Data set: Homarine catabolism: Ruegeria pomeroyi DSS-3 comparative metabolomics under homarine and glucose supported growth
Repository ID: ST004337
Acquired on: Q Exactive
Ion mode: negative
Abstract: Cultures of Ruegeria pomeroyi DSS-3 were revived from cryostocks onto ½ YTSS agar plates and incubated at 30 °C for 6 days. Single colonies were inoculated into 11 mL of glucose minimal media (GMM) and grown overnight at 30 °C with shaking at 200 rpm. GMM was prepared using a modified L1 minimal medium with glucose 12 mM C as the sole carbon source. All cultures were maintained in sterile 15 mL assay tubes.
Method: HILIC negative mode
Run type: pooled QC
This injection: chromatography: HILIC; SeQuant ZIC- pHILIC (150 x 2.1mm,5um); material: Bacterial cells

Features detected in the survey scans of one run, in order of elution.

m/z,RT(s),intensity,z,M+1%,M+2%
93.0333,658,8.6e4,-,-,-
128.0341,658,2.9e5,-,-,-
99.9245,658,2.6e5,-,-,-
167.0429,658,2.7e5,-,-,-
341.0087,658,7.5e4,-,-,-
61.0168,660,1.2e5,-,-,-
320.0272,660,6.8e4,-,-,-
100.9323,660,1.2e5,-,-,-
397.0039,660,1.0e5,1,26,-
61.1153,660,7.6e4,-,-,-
115.9195,660,1.1e5,-,-,-
182.9859,660,6.0e4,-,-,-
313.1128,661,2.4e5,-,-,-
325.1250,661,7.0e4,-,-,-
99.9245,661,2.9e5,-,-,-
88.0391,661,1.2e5,-,-,-
90.9700,661,1.1e5,-,-,-
131.0352,662,1.1e5,-,-,-
122.0347,662,1.0e5,-,-,-
118.0398,662,9.4e4,-,-,-
186.0776,662,7.8e4,-,-,-
65.9972,662,7.8e4,-,-,-
66.0084,662,7.4e4,-,-,-
91.0579,662,2.8e5,-,-,-
352.0440,662,1.2e5,-,-,-
122.0347,663,1.2e5,-,-,-
66.0085,663,1.1e5,-,-,-
61.0165,664,2.1e5,-,-,-
118.9257,664,2.3e5,-,-,-
61.0164,665,3.4e5,-,-,-
161.0447,665,7.2e4,-,-,-
61.0166,666,3.9e5,-,-,-
61.0006,666,1.3e5,-,-,-
346.0555,666,1.0e5,-,-,-
80.9639,667,1.7e5,-,-,-
94.9305,667,6.5e4,-,-,-
211.9121,667,6.2e4,-,-,-
61.0172,667,3.3e5,-,-,-
122.0347,667,1.4e5,-,-,-
177.0772,668,8.1e4,-,-,-
120.0555,668,1.9e5,-,-,-
122.0346,668,1.1e5,-,-,-
71.0125,669,7.6e4,-,-,-
290.8936,669,9.3e4,-,-,-
368.8708,669,7.8e4,-,-,-
91.0288,669,3.8e5,-,-,-
61.0168,669,3.1e5,-,-,-
136.0505,669,2.0e5,-,-,-
131.0352,669,1.6e5,-,-,-
157.0509,669,1.2e5,-,-,-
66.0085,669,1.0e5,-,-,-
61.1154,669,9.0e4,-,-,-
97.0394,669,7.4e4,-,-,-
146.0713,669,6.9e4,-,-,-
128.0341,669,3.7e5,-,-,-
90.9700,670,8.7e4,-,-,-
662.1016,671,2.5e5,1,25,12
61.0169,672,2.8e5,-,-,-
172.0619,672,5.9e4,-,-,-
188.0556,672,3.8e5,-,-,-
61.0172,672,3.0e5,-,-,-
278.9812,677,6.4e4,-,-,-
213.0731,677,8.6e4,-,-,-
108.0190,678,7.8e4,-,-,-
61.0166,678,1.5e5,-,-,-
190.0727,679,6.4e4,-,-,-
134.0348,679,1.9e5,-,-,-
163.0615,679,1.8e5,-,-,-
130.0400,679,1.5e5,-,-,-
187.0617,679,6.1e4,-,-,-
120.0554,680,2.3e5,-,-,-
66.0085,680,1.6e5,-,-,-
95.0238,680,1.2e5,-,-,-
108.0190,680,9.5e4,-,-,-
173.0822,680,8.9e4,-,-,-
134.0712,680,8.0e4,-,-,-
321.0115,680,6.2e4,-,-,-
61.0167,681,2.9e5,-,-,-
100.9448,681,8.8e4,-,-,-
61.0171,681,2.2e5,-,-,-
61.0185,681,1.2e5,-,-,-
248.9729,681,9.1e4,-,-,-
145.9516,681,6.9e4,-,-,-
85.0282,682,8.4e4,-,-,-
146.1365,682,6.0e4,-,-,-
181.0133,682,1.3e5,-,-,-
351.8598,682,6.2e4,-,-,-
61.0032,683,5.9e4,-,-,-
214.0800,683,1.3e5,-,-,-
172.0618,683,6.7e4,-,-,-
190.0728,683,6.1e4,-,-,-
146.5028,683,6.0e4,-,-,-
141.0003,684,6.7e4,-,-,-
256.2361,685,6.3e4,-,-,-
88.9867,685,6.0e4,-,-,-
185.9682,685,6.2e4,-,-,-
66.0085,685,2.2e5,-,-,-
202.0027,685,6.4e4,-,-,-
92.0241,686,3.8e5,-,-,-
82.0285,686,3.1e5,-,-,-
82.0397,686,3.0e5,-,-,-
68.0129,686,3.0e5,-,-,-
136.0505,686,2.8e5,-,-,-
121.0507,686,2.8e5,-,-,-
105.0445,686,2.7e5,-,-,-
131.0352,686,2.1e5,-,-,-
133.0508,686,2.0e5,-,-,-
163.0615,686,2.0e5,-,-,-
150.0662,686,1.9e5,-,-,-
122.0347,686,1.8e5,-,-,-
157.0508,686,1.8e5,-,-,-
159.0666,686,1.8e5,-,-,-
118.0398,686,1.7e5,-,-,-
65.9972,686,1.7e5,-,-,-
124.0504,686,1.6e5,-,-,-
111.0551,686,1.6e5,-,-,-
107.0238,686,1.6e5,-,-,-
95.0237,686,1.5e5,-,-,-
147.0664,686,1.5e5,-,-,-
186.0776,686,1.5e5,-,-,-
162.0662,686,1.3e5,-,-,-
121.0395,686,1.1e5,-,-,-
149.0457,686,1.1e5,-,-,-
143.1067,686,9.1e4,-,-,-
69.0081,686,9.1e4,-,-,-
93.0081,686,8.8e4,-,-,-
125.0344,686,8.7e4,-,-,-
67.0288,686,8.6e4,-,-,-
135.0664,686,8.1e4,-,-,-
134.0711,686,8.0e4,-,-,-
111.0187,686,7.7e4,-,-,-
202.0725,686,7.7e4,-,-,-
172.0618,686,7.2e4,-,-,-
84.0190,686,7.0e4,-,-,-
187.0617,686,6.8e4,-,-,-
94.0285,686,6.6e4,-,-,-
145.0509,686,3.9e5,-,-,-
120.0555,686,2.6e5,-,-,-
123.0552,686,1.9e5,-,-,-
134.0348,686,1.9e5,-,-,-
130.0400,686,1.6e5,-,-,-
108.0191,686,1.2e5,-,-,-
100.0391,686,8.8e4,-,-,-
173.0822,686,7.8e4,-,-,-
198.0778,686,7.2e4,-,-,-
119.0238,686,6.3e4,-,-,-
61.0163,686,2.3e5,-,-,-
98.0234,687,1.8e5,-,-,-
74.0234,687,1.3e5,-,-,-
205.1591,687,9.4e4,-,-,-
475.9651,687,6.8e4,-,-,-
63.9994,687,6.7e4,-,-,-
61.0169,687,2.7e5,-,-,-
93.0333,687,1.1e5,-,-,-
61.0359,687,8.7e4,-,-,-
487.3634,687,6.0e4,-,-,-
103.0581,687,3.8e5,-,-,-
293.0988,687,1.4e5,-,-,-
184.9737,687,8.6e4,-,-,-
77.9683,688,1.1e5,-,-,-
112.9843,688,2.1e5,-,-,-
78.9656,688,1.0e5,-,-,-
246.9706,688,2.3e5,1,17,-
165.9592,688,1.7e5,-,-,-
129.0182,688,1.3e5,-,-,-
357.1335,688,7.4e4,-,-,-
147.0418,688,2.5e5,-,-,-
117.0180,688,6.9e4,-,-,-
96.9835,689,1.4e5,-,-,-
92.0492,689,7.2e4,-,-,-
247.9689,689,7.0e4,-,-,-
243.9763,689,1.3e5,-,-,-
331.0550,689,1.2e5,-,-,-
202.9807,689,7.6e4,-,-,-
100.9323,689,3.6e5,-,-,-
61.9959,689,3.7e5,-,-,-
397.9880,689,2.4e5,-,-,-
115.9194,689,2.2e5,-,-,-
323.9482,689,8.6e4,-,-,-
61.0168,689,2.4e5,-,-,-
61.0010,689,2.0e5,-,-,-
112.9980,689,6.5e4,-,-,-
101.9324,689,6.0e4,-,-,-
215.9599,690,1.7e5,-,-,-
87.0438,690,1.0e5,-,-,-
104.0340,690,7.7e4,-,-,-
61.0005,690,2.5e5,-,-,-
227.9600,690,2.3e5,-,-,-
130.0400,690,1.9e5,-,-,-
107.0431,690,1.5e5,-,-,-
90.0085,690,1.2e5,-,-,-
175.0616,690,1.2e5,-,-,-
181.9754,690,1.1e5,-,-,-
202.0726,690,9.0e4,-,-,-
137.0345,690,8.1e4,-,-,-
119.0238,690,7.2e4,-,-,-
84.0078,690,7.0e4,-,-,-
190.0728,690,6.5e4,-,-,-
210.0779,690,6.3e4,-,-,-
187.0617,690,7.1e4,-,-,-
